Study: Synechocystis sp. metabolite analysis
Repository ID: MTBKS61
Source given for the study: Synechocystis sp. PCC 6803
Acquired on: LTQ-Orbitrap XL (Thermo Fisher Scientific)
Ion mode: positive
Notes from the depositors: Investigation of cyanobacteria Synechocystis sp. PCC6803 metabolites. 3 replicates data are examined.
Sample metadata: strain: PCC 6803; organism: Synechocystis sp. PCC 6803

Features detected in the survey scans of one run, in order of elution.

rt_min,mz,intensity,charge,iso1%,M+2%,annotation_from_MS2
12.87,705.2199,2.7e6,1,19,12,
12.87,936.7597,9.1e5,1,54,-,
12.87,822.2285,8.6e5,2,55,-,
12.87,819.7508,7.3e5,2,55,-,
12.87,1154.0081,4.9e5,2,105,-,
12.87,937.2614,4.8e5,2,102,-,
12.87,1394.8816,3.4e5,2,86,-,
12.87,1268.5396,3.0e5,2,119,-,
12.87,1053.7692,2.7e5,2,73,-,
12.87,939.7387,2.5e5,-,-,-,
12.91,247.0957,1.0e6,-,-,-,
12.91,230.1860,9.4e5,1,11,-,
12.91,1039.4769,8.8e5,-,-,-,
12.91,824.7061,3.9e5,2,53,-,
12.94,252.0511,7.3e6,1,7,4,
12.94,233.1131,2.3e6,1,8,-,
12.94,462.1750,6.0e5,1,16,-,
12.94,309.0426,2.7e5,-,-,-,
12.94,691.2371,2.6e5,-,-,-,
13.03,540.6122,8.9e5,3,76,-,
13.03,277.1029,6.3e5,1,10,-,
13.08,274.0331,2.5e5,-,-,-,
13.13,192.0516,5.9e5,1,7,-,
13.19,810.4148,6.9e6,-,-,-,
13.19,609.2805,3.7e6,1,38,7,
13.24,216.1706,6.1e5,1,10,-,
13.24,174.1277,3.9e5,1,12,-,
13.31,1126.6873,4.1e5,-,-,-,
13.35,1123.6780,6.7e6,1,67,-,
13.35,810.9160,6.0e6,2,53,-,
13.35,255.1073,8.9e5,1,12,-,
13.35,368.1550,4.7e5,1,18,-,
13.35,390.1369,3.5e5,1,12,-,
13.35,345.0766,2.6e5,1,13,-,
13.39,277.0893,1.8e6,1,9,2,
13.43,161.0920,6.9e5,-,-,-,
13.47,247.0576,1.5e6,1,7,1,
13.47,269.0396,8.1e5,1,6,-,
13.51,1125.6839,1.8e6,-,-,-,
13.51,291.0215,3.3e5,1,7,-,
13.55,821.4057,5.1e5,-,-,-,
13.55,171.0053,4.0e5,-,-,-,
13.59,161.0921,3.0e6,1,6,-,
13.59,271.1879,3.6e5,-,-,-,
13.59,203.1138,3.4e5,1,6,-,
13.67,322.1066,5.3e5,1,11,-,
13.76,189.1234,1.1e6,1,8,-,
13.76,186.1059,4.4e5,1,11,-,
13.76,231.0933,3.4e5,-,-,-,
13.80,230.0994,7.5e5,-,-,-,
13.80,230.0904,5.1e5,-,-,-,
13.80,228.0980,3.5e5,1,9,-,
13.84,230.0956,4.9e7,1,10,4,C9H16N3O2S+
13.84,459.1840,1.0e7,1,20,9,
13.84,688.2728,9.0e5,1,27,10,
13.84,186.1060,7.7e5,1,6,-,
13.84,710.2547,5.7e5,1,29,13,
13.84,231.0935,5.1e5,1,7,35,
13.88,481.1660,4.3e6,1,18,9,
13.88,924.9593,6.4e5,2,108,-,
13.88,503.1480,4.5e5,1,16,7,
13.88,838.3692,4.2e5,1,41,10,
13.88,230.1010,3.7e5,1,9,50,
13.92,252.0776,7.4e6,1,10,4,C9H15N3NaO2S+
13.92,274.0595,8.3e5,1,9,4,
13.92,268.0515,3.6e5,1,9,-,
13.92,342.0469,2.6e5,1,11,-,
14.06,188.0917,2.9e5,1,10,-,
14.11,821.9070,4.6e5,-,-,-,
14.15,219.0975,1.3e7,1,9,1,
14.15,312.1164,1.5e6,1,10,-,
14.15,189.1234,5.8e5,-,-,-,
14.15,957.3900,4.2e5,1,36,11,
14.15,241.0794,3.5e5,-,-,-,
14.15,393.1001,2.8e5,1,15,-,
14.19,290.1345,1.3e7,1,12,1,
14.19,161.0920,1.5e6,1,5,-,
14.19,935.4081,4.3e5,1,37,12,
14.19,334.0984,3.2e5,-,-,-,
14.19,309.1113,2.7e5,-,-,-,
14.23,328.0904,8.7e5,-,-,-,
14.23,158.9220,5.0e5,-,-,-,
14.29,1139.6517,6.3e6,-,-,-,
14.29,290.8471,3.1e6,-,-,-,
14.29,274.8732,2.2e6,-,-,-,
14.29,190.9119,1.8e6,-,-,-,
14.29,358.8344,1.3e6,-,-,-,
14.29,292.8452,9.1e5,-,-,-,
14.29,442.7958,9.1e5,-,-,-,
14.29,208.8839,8.0e5,-,-,-,
14.29,258.8993,6.2e5,-,-,-,
14.29,212.8518,4.8e5,-,-,-,
14.29,276.8713,4.6e5,-,-,-,
14.29,973.3637,2.8e5,1,48,-,
14.33,345.8893,1.2e6,-,-,-,
14.33,329.9153,9.2e5,-,-,-,
14.33,413.8766,6.4e5,-,-,-,
14.33,429.8506,6.0e5,-,-,-,
14.33,497.8380,4.1e5,-,-,-,
14.33,513.8120,4.0e5,-,-,-,
14.33,347.8874,3.6e5,-,-,-,
14.33,313.9414,2.6e5,-,-,-,
14.39,207.9982,2.4e6,1,5,6,
14.39,261.9280,2.0e6,1,6,20,
14.39,245.9540,9.4e5,1,5,13,
14.39,468.9188,4.4e5,-,-,-,
14.39,484.8927,4.0e5,-,-,-,
14.39,552.8803,3.1e5,-,-,-,
14.39,568.8542,3.0e5,-,-,-,
14.39,691.8838,2.6e5,-,-,-,
14.44,223.9721,7.3e6,1,5,14,
14.44,446.9369,2.4e6,1,9,29,
14.44,430.9630,1.7e6,1,12,23,
14.44,615.9722,9.6e5,1,16,25,
14.44,631.9462,8.0e5,1,17,39,
14.44,414.9890,5.7e5,1,12,13,
14.44,377.0333,4.9e5,-,-,-,
14.44,653.9280,4.4e5,1,23,39,
14.44,669.9020,3.6e5,1,21,37,
14.44,800.9815,3.6e5,-,-,-,
14.44,838.9375,2.9e5,1,29,38,
14.44,637.9541,2.8e5,-,-,-,
14.44,321.9489,2.4e5,-,-,-,
14.48,408.9810,3.9e6,1,11,21,
14.48,371.0252,3.2e6,1,11,13,
14.48,393.0071,2.3e6,1,12,12,
14.48,599.9983,4.1e5,1,18,22,
14.48,778.9994,3.6e5,1,17,40,
14.48,816.9554,3.4e5,1,22,-,
14.53,355.0513,1.1e6,1,8,7,
14.53,150.0646,8.4e5,-,-,-,
14.53,359.9048,3.4e5,-,-,-,
14.59,613.1756,2.0e6,1,20,-,
14.59,394.9809,1.1e6,1,9,9,
14.59,504.0782,8.7e5,1,15,-,
14.59,579.9900,3.4e5,-,-,-,
14.59,564.0162,2.8e5,-,-,-,
14.59,488.1043,2.6e5,-,-,-,
14.65,379.0070,4.1e5,-,-,-,
14.71,219.0975,4.1e5,-,-,-,
14.77,413.8766,4.0e5,-,-,-,
14.77,429.8506,3.2e5,-,-,-,
14.77,497.8381,2.7e5,-,-,-,
14.85,221.9832,4.9e5,-,-,-,
14.85,282.0485,3.1e5,1,9,-,
14.85,259.9391,3.0e5,-,-,-,
14.89,206.8858,1.8e6,1,2,22,
14.89,290.8471,1.4e6,-,-,-,
14.89,174.8959,9.5e5,-,-,-,
14.89,358.8345,7.1e5,-,-,-,
14.89,292.8452,3.9e5,-,-,-,
14.89,374.8084,3.2e5,-,-,-,
14.89,458.7698,2.9e5,-,-,-,
14.89,526.7573,2.8e5,1,8,39,
14.89,510.7833,2.5e5,-,-,-,
14.95,274.8732,1.2e6,1,3,20,
14.95,190.9119,1.1e6,-,-,-,
14.95,212.8518,4.8e5,-,-,-,
14.95,442.7958,4.2e5,1,7,37,
14.95,342.8605,3.7e5,-,-,-,
14.95,426.8219,2.9e5,-,-,-,
15.01,196.8778,3.1e5,-,-,-,
15.05,255.0974,3.6e6,1,12,1,
15.09,829.3926,3.7e5,2,86,-,
15.15,1140.6548,4.3e6,1,40,11,
15.15,209.9565,6.2e5,-,-,-,
15.15,193.9826,3.8e5,-,-,-,
15.15,287.1618,3.1e5,1,15,-,
15.21,409.0741,7.6e5,1,14,9,
15.21,304.0596,3.4e5,1,8,-,
15.27,244.0927,1.3e6,1,10,-,
15.33,258.8993,1.2e6,-,-,-,
15.33,326.8866,6.6e5,-,-,-,
15.33,158.9220,6.3e5,-,-,-,
15.33,410.8479,3.9e5,-,-,-,
15.33,478.8353,3.5e5,-,-,-,
15.33,546.8228,2.7e5,-,-,-,
15.39,174.9380,1.1e6,-,-,-,
15.39,394.8740,5.7e5,-,-,-,
15.39,462.8614,5.0e5,-,-,-,
15.39,530.8489,4.0e5,-,-,-,
15.39,180.9039,3.5e5,-,-,-,
15.39,598.8364,3.3e5,1,9,12,
15.39,316.8786,2.7e5,-,-,-,
15.45,242.9253,2.4e6,1,3,7,
15.45,378.9001,1.0e6,1,6,-,
15.45,310.9127,1.0e6,1,4,-,
15.45,446.8875,9.1e5,1,7,-,
15.45,277.1029,6.1e5,1,10,-,
15.45,582.8624,4.9e5,-,-,-,
15.45,734.8114,2.4e5,-,-,-,
15.51,650.8499,3.7e5,1,11,-,
15.57,433.0926,4.5e5,-,-,-,
15.57,365.1052,4.2e5,-,-,-,
15.63,514.8749,6.7e5,1,9,-,
15.63,566.8885,6.1e5,1,9,-,
15.63,232.9174,3.9e5,-,-,-,
15.63,718.8373,3.6e5,1,10,-,
15.63,770.8509,2.7e5,1,12,-,
15.69,226.9514,4.3e6,1,3,1,
15.69,158.9640,3.7e6,1,2,-,
15.69,362.9262,1.6e6,-,-,-,
15.69,294.9388,1.4e6,1,4,2,
15.69,430.9135,1.3e6,1,7,-,
15.69,498.9010,8.5e5,1,8,3,
15.69,164.9300,4.4e5,-,-,-,
15.69,300.9047,4.1e5,-,-,-,
15.69,702.8634,3.9e5,1,13,-,
15.69,634.8760,3.8e5,1,11,-,
15.69,569.1336,3.5e5,1,18,-,
15.69,276.1189,3.4e5,1,11,-,
15.69,368.8921,3.1e5,-,-,-,
15.69,832.3966,2.8e5,2,85,-,
15.69,854.8124,2.5e5,-,-,-,
15.80,210.9355,2.9e5,-,-,-,
15.80,436.8795,2.7e5,-,-,-,
15.86,1123.6780,5.3e6,1,67,25,
15.86,271.1879,4.5e5,1,13,-,
15.86,415.0821,3.1e5,-,-,-,
16.15,249.1080,1.0e6,1,9,-,
16.15,393.1001,7.8e5,1,14,3,
16.26,821.4057,7.6e5,2,86,-,
16.26,150.0137,3.1e5,-,-,-,
16.32,191.0403,3.1e5,-,-,-,
16.37,150.0137,7.2e5,1,2,-,
16.37,285.9885,2.6e5,-,-,-,
16.42,165.9877,2.5e5,-,-,-,
16.82,208.0465,8.1e5,1,7,-,
16.82,604.1109,6.8e5,1,22,3,
16.82,626.0927,3.3e5,1,21,-,
16.82,620.0847,3.2e5,1,17,7,
16.87,560.1469,9.6e6,1,22,5,
16.87,582.1288,3.5e6,1,22,4,
16.87,598.1028,9.6e5,1,22,8,
16.87,1119.2873,4.3e5,1,49,14,
16.87,324.0454,3.3e5,1,7,-,
16.92,524.1259,3.1e5,1,22,-,
16.92,263.0873,2.6e5,1,8,-,
16.97,577.1735,9.8e5,1,25,2,
16.97,177.0870,2.9e5,-,-,-,
17.07,176.1028,1.5e7,1,0,1,
17.07,159.0764,2.4e6,1,13,-,
17.18,176.1029,2.8e7,1,0,1,
17.18,159.0764,4.7e6,1,7,-,
17.18,198.0849,3.2e6,1,6,-,
17.18,177.1063,1.9e6,1,2,-,
17.18,735.2427,1.2e6,1,26,6,
17.18,220.0668,8.4e5,1,5,-,
17.18,351.1985,5.7e5,-,-,-,
17.18,214.0588,4.9e5,-,-,-,
17.18,177.1001,3.0e5,-,-,-,
17.18,1190.3242,2.9e5,-,-,-,
17.18,288.0541,2.8e5,-,-,-,
17.18,395.1624,2.7e5,-,-,-,
17.18,236.0407,2.6e5,-,-,-,
17.33,235.0924,9.4e5,1,7,-,
17.33,552.1898,5.3e5,1,21,-,
17.33,530.2079,4.8e5,1,21,-,
17.46,562.1620,3.1e5,1,24,-,
17.46,606.1054,2.8e5,1,25,-,
17.49,590.1315,1.3e6,1,20,-,
17.49,612.1134,3.4e5,-,-,-,
17.49,1416.4536,3.1e5,1,22,-,
17.52,1105.3080,7.1e5,1,46,11,
17.55,306.1295,3.3e5,1,11,-,
17.58,546.1892,5.2e5,1,26,-,
17.64,546.1497,7.5e5,1,25,-,
17.64,546.1833,5.9e5,1,23,-,
17.64,546.1430,4.3e5,1,32,-,
17.64,292.5608,3.2e5,-,-,-,
17.64,300.5470,3.1e5,2,23,-,
17.67,546.1674,7.6e7,1,24,5,
17.67,568.1494,9.2e6,1,21,4,
17.67,1091.3285,7.2e6,1,49,14,
17.67,1113.3106,1.5e6,1,47,13,
17.67,667.2417,1.4e6,1,24,5,
17.67,584.1234,1.1e6,1,22,7,
17.67,1091.8302,8.4e5,1,25,-,
17.67,1135.2925,6.5e5,1,41,13,
17.67,1636.4893,4.9e5,1,89,39,
17.67,1363.9089,3.7e5,2,128,-,
17.67,1658.4710,2.8e5,1,62,32,
17.67,276.1189,2.4e5,-,-,-,
17.70,266.1233,2.4e6,1,12,-,
17.70,1082.9953,5.2e5,2,112,-,
17.76,1109.3393,6.0e5,1,39,15,
17.79,564.1781,2.6e6,1,20,3,
17.79,1127.3098,4.5e5,-,-,-,
17.85,1127.6440,4.2e5,1,23,-,
17.85,1127.9781,3.2e5,-,-,-,
17.91,1126.9752,2.5e5,-,-,-,
18.32,313.0294,2.8e5,1,8,-,
18.38,273.0369,3.5e5,1,10,-,
18.38,221.0767,2.7e5,-,-,-,
18.42,1213.5084,4.2e5,1,47,21,
18.42,1235.4903,3.6e5,1,56,22,
18.45,180.0866,8.1e5,1,6,-,
18.61,252.1077,2.0e6,1,10,-,
18.73,158.9640,2.7e5,-,-,-,
18.81,364.0651,6.3e5,1,11,-,
18.89,1132.3071,4.7e5,3,174,-,
18.94,962.3210,4.4e5,1,41,10,
18.94,507.1295,2.9e5,1,13,-,
18.98,439.1419,5.3e6,1,16,2,
18.98,417.1601,1.4e6,1,17,2,
18.98,434.1866,9.2e5,1,14,-,
18.98,255.1074,8.3e5,1,9,-,
18.98,455.1159,4.1e5,1,17,6,
19.02,764.2234,2.6e5,1,25,-,
19.06,290.0982,6.1e5,1,11,-,
19.10,580.1731,7.7e6,1,22,4,
19.10,308.1087,1.3e6,1,10,-,
19.10,602.1551,9.5e5,1,22,4,
19.10,261.0369,4.8e5,-,-,-,
19.14,927.2366,4.0e5,1,34,9,
19.18,283.0188,3.8e5,-,-,-,
19.18,349.0679,3.0e5,-,-,-,
19.22,348.0701,1.7e7,1,11,1,C10H15N5O7P+
19.22,370.0521,1.8e6,1,11,-,
19.22,893.2309,3.9e5,1,28,-,
19.22,243.0263,3.1e5,-,-,-,
19.26,695.1334,7.2e5,1,23,-,
19.26,392.0340,5.3e5,-,-,-,
19.26,717.1153,2.6e5,1,24,-,
19.41,335.0638,1.4e6,1,12,-,
19.45,548.1830,3.1e7,1,24,5,
19.45,570.1651,3.9e6,1,22,4,
19.45,663.1674,1.1e6,1,24,-,
19.45,564.1782,8.0e5,1,21,-,
19.45,895.2468,7.8e5,1,31,8,
19.45,614.1786,3.9e5,1,21,-,
19.45,917.2289,3.1e5,-,-,-,
19.45,1093.3446,3.0e5,1,41,-,
19.45,586.1391,2.6e5,1,21,-,
19.45,598.1838,2.5e5,-,-,-,
19.45,301.5549,2.4e5,2,23,-,
19.49,685.1493,4.8e5,-,-,-,
19.49,592.1472,4.5e5,1,23,-,
19.49,1095.3608,2.5e5,1,44,17,
19.65,282.1182,1.3e6,1,10,1,
20.00,158.9640,3.4e5,-,-,-,
20.00,226.9515,3.0e5,-,-,-,
20.22,210.0972,3.5e5,-,-,-,
20.55,527.1582,2.9e5,1,23,-,
20.71,198.1237,1.3e6,-,-,-,
20.77,193.0681,4.1e5,2,19,-,
20.82,268.1027,9.2e5,1,9,-,
20.82,220.1056,4.8e5,1,7,-,
20.94,324.0590,3.0e6,1,11,2,
20.94,346.0410,5.8e5,1,9,-,
21.38,171.1492,7.3e5,-,-,-,
21.38,240.1077,3.2e5,1,9,-,
21.59,822.4084,3.1e5,-,-,-,
21.65,174.1277,3.7e5,-,-,-,
21.70,171.1492,7.1e5,-,-,-,
22.25,338.0744,2.6e5,-,-,-,
22.74,442.1553,1.4e6,1,17,3,
22.79,322.0884,5.9e6,-,-,-,
22.79,643.1698,7.7e5,1,21,8,
22.79,323.0865,4.8e5,1,3,-,
22.79,460.1660,3.7e5,1,18,-,
22.90,566.1939,6.8e5,1,19,3,
23.01,175.1441,4.3e5,1,7,-,
23.06,608.0889,4.1e5,-,-,-,
23.12,323.0691,2.1e6,2,20,-,
23.12,564.1783,5.7e5,1,22,-,
23.12,645.1312,2.9e5,1,21,14,
23.12,324.0670,2.7e5,2,25,-,
23.17,314.0910,3.2e5,2,20,-,
23.17,630.0707,2.7e5,-,-,-,
23.28,322.5899,1.4e6,-,-,-,
23.28,323.0863,5.0e5,2,23,-,
23.32,161.1285,5.2e5,1,5,-,
23.32,689.2110,4.5e5,1,27,7,
23.32,667.2292,3.3e5,1,23,-,
23.47,566.1939,9.3e5,1,22,3,
23.47,260.0969,2.5e5,2,16,-,
23.64,520.1884,2.1e6,1,23,2,
23.68,189.1598,4.2e6,1,10,-,
23.68,278.5724,4.0e6,2,21,-,
23.68,156.0767,1.3e6,-,-,-,
23.68,556.1377,7.3e5,1,18,8,
23.68,279.5704,3.4e5,2,20,-,
23.71,167.0920,2.5e5,-,-,-,
23.77,307.0949,5.3e5,2,24,-,
23.77,307.1086,2.5e5,2,27,-,
23.80,156.0768,2.9e6,1,5,-,
23.80,919.2353,2.3e6,2,73,-,
23.80,307.0895,1.5e6,2,32,-,
23.80,214.0512,1.5e6,2,19,-,
23.80,1225.3116,1.4e6,1,76,25,
23.80,334.0427,1.0e6,2,25,-,
23.80,307.0766,8.9e5,2,28,-,
23.80,307.0913,8.5e5,2,57,-,
23.80,427.0950,7.6e5,1,12,7,
23.80,1225.8128,5.9e5,2,182,-,
23.80,640.1184,4.0e5,2,44,-,
23.80,326.0565,3.9e5,-,-,-,
23.80,946.1951,3.1e5,2,65,-,
23.80,333.1766,3.0e5,-,-,-,
